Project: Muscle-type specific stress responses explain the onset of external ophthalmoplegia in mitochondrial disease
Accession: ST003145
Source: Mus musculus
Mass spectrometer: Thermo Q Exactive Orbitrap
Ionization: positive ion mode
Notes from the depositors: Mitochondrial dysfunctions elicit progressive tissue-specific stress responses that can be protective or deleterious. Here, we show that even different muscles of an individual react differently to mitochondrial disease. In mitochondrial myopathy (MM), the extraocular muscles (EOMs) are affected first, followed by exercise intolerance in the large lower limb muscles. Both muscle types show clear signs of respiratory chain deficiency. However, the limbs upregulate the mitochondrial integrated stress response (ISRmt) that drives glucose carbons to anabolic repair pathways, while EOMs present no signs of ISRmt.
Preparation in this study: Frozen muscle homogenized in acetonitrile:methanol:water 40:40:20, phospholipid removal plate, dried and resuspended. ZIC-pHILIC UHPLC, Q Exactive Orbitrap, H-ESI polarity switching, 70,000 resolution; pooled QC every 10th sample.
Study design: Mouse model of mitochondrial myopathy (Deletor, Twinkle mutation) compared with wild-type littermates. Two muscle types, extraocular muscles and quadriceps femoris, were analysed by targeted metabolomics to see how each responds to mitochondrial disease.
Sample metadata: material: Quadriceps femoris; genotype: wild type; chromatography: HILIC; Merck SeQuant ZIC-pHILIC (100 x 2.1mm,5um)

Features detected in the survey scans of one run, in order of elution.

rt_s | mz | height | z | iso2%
146 | 361.197 | 5.2e5 | - | -
146 | 155.118 | 4.5e5 | - | -
146 | 227.089 | 4.4e5 | - | -
146 | 248.141 | 4.2e5 | - | -
146 | 329.158 | 4.2e5 | - | -
146 | 172.097 | 3.9e5 | - | -
146 | 260.149 | 3.7e5 | - | -
146 | 206.118 | 3.7e5 | - | -
146 | 214.107 | 3.0e5 | - | -
147 | 204.123 | 2.8e6 | - | -
147 | 253.128 | 2.2e6 | - | -
147 | 187.097 | 2.0e6 | - | -
147 | 288.217 | 1.9e6 | - | -
147 | 183.102 | 1.8e6 | - | -
147 | 402.212 | 1.8e6 | 1 | -
147 | 297.155 | 1.8e6 | - | -
147 | 166.086 | 1.5e6 | - | -
147 | 225.110 | 1.3e6 | - | -
147 | 116.071 | 1.2e6 | - | -
147 | 133.086 | 1.2e6 | - | -
147 | 89.060 | 1.2e6 | - | -
147 | 209.078 | 1.2e6 | - | -
147 | 352.232 | 1.1e6 | - | -
147 | 139.087 | 1.1e6 | - | -
147 | 203.139 | 1.1e6 | - | -
147 | 238.144 | 1.1e6 | - | -
147 | 174.113 | 1.0e6 | - | -
147 | 204.196 | 9.3e5 | - | -
147 | 165.091 | 9.0e5 | - | -
147 | 177.112 | 8.9e5 | - | -
147 | 216.160 | 8.7e5 | - | -
147 | 156.102 | 8.4e5 | - | -
147 | 186.149 | 8.3e5 | - | -
147 | 88.076 | 8.1e5 | - | -
147 | 160.133 | 7.9e5 | - | -
147 | 168.102 | 7.7e5 | - | -
147 | 330.250 | 7.0e5 | - | -
147 | 186.112 | 6.7e5 | - | -
147 | 425.200 | 6.6e5 | - | -
147 | 289.138 | 6.4e5 | - | -
147 | 198.149 | 6.1e5 | - | -
147 | 185.081 | 5.9e5 | - | -
147 | 299.110 | 5.8e5 | - | -
147 | 291.145 | 5.8e5 | - | -
147 | 178.107 | 5.3e5 | - | -
147 | 200.128 | 5.2e5 | - | -
147 | 312.201 | 4.7e5 | - | -
147 | 178.086 | 4.5e5 | - | -
147 | 169.097 | 4.4e5 | - | -
147 | 243.120 | 4.4e5 | - | -
147 | 323.183 | 4.2e5 | - | -
147 | 143.070 | 4.0e5 | - | -
147 | 460.238 | 4.0e5 | - | -
147 | 123.080 | 4.0e5 | - | -
147 | 59.049 | 3.9e5 | - | -
147 | 275.123 | 3.8e5 | - | -
147 | 185.128 | 3.5e5 | - | -
147 | 163.123 | 3.4e5 | - | -
147 | 257.100 | 3.3e5 | - | -
147 | 141.066 | 3.3e5 | - | -
147 | 208.097 | 3.2e5 | - | -
147 | 220.154 | 3.2e5 | - | -
147 | 193.156 | 3.1e5 | - | -
147 | 177.102 | 3.1e5 | - | -
147 | 235.118 | 3.0e5 | - | -
147 | 294.155 | 2.8e5 | - | -
147 | 145.086 | 2.0e5 | - | -
147 | 86.096 | 2.0e5 | - | -
148 | 138.091 | 2.7e6 | 1 | -
148 | 170.118 | 2.3e6 | - | -
148 | 188.128 | 2.1e6 | - | -
148 | 190.107 | 2.0e6 | - | -
148 | 275.110 | 2.0e6 | - | -
148 | 157.083 | 1.9e6 | - | -
148 | 227.175 | 1.9e6 | 1 | -
148 | 319.136 | 1.8e6 | - | -
148 | 304.212 | 1.8e6 | 1 | -
148 | 215.139 | 1.6e6 | - | -
148 | 301.119 | 1.5e6 | - | -
148 | 401.114 | 1.5e6 | - | -
148 | 169.086 | 1.5e6 | - | -
148 | 279.137 | 1.5e6 | 1 | -
148 | 332.243 | 1.5e6 | - | -
148 | 144.066 | 1.4e6 | - | -
148 | 208.064 | 1.2e6 | - | -
148 | 149.074 | 1.1e6 | - | -
148 | 288.133 | 9.7e5 | - | -
148 | 144.102 | 9.0e5 | - | -
148 | 378.071 | 8.7e5 | - | -
148 | 152.071 | 7.9e5 | - | -
148 | 182.048 | 7.3e5 | - | -
148 | 127.075 | 6.2e5 | - | -
148 | 185.092 | 5.8e5 | - | -
148 | 423.096 | 5.6e5 | - | -
148 | 155.070 | 5.6e5 | - | -
148 | 181.083 | 5.1e5 | - | -
148 | 316.187 | 4.9e5 | - | -
148 | 286.201 | 4.8e5 | - | -
148 | 201.123 | 4.8e5 | - | -
148 | 198.113 | 4.4e5 | - | -
